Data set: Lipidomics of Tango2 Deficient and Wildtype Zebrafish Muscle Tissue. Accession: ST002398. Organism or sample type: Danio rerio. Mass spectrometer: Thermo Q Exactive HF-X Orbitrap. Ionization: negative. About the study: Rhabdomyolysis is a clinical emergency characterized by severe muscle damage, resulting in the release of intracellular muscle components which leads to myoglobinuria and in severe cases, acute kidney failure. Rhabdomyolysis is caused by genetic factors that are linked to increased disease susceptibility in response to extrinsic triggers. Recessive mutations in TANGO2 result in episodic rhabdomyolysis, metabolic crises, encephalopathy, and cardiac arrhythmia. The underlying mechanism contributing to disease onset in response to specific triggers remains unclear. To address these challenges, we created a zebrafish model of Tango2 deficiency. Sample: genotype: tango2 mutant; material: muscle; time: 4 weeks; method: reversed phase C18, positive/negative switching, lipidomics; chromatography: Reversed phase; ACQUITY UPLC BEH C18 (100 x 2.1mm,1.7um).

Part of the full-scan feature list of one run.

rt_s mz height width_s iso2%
718 814.6448 2.9e5 10 -
718 373.0103 2.7e5 81 -
718 204.9894 2.6e5 46 -
718 297.8694 2.3e5 30 -
719 856.6968 9.0e5 5 -
719 624.5963 7.4e5 7 -
719 759.7281 3.9e5 12 -
719 768.6407 3.3e5 10 -
719 474.2872 1.7e5 20 -
719 238.9941 1.5e5 5 -
721 908.6540 9.8e5 5 47
721 877.6320 6.2e5 9 -
721 851.6170 5.0e5 8 -
721 784.5908 3.3e5 16 -
721 612.0411 2.1e5 22 -
721 336.9911 1.6e5 11 -
722 754.5803 8.2e5 8 -
722 850.6126 4.5e5 7 -
722 385.0097 2.9e5 41 -
722 1466.9768 2.3e5 20 -
722 859.5355 1.9e5 12 -
722 290.9871 1.8e5 10 -
724 893.6704 1.2e6 8 -
724 852.6540 1.1e6 8 -
724 713.6224 8.5e5 10 -
724 863.5045 7.7e5 16 -
724 879.5920 7.5e5 11 -
724 507.5157 6.9e5 8 -
724 218.9063 6.6e5 8 -
724 1054.7092 4.2e5 5 -
724 990.6580 4.0e5 11 -
724 353.2008 3.2e5 56 -
724 479.4841 3.0e5 20 -
724 246.9998 2.2e5 26 -
724 201.9408 2.1e5 26 -
725 925.6663 1.2e6 5 -
725 892.6611 1.2e6 7 -
725 909.6930 6.0e5 5 -
725 1001.8426 5.5e5 7 -
725 971.6575 5.4e5 5 -
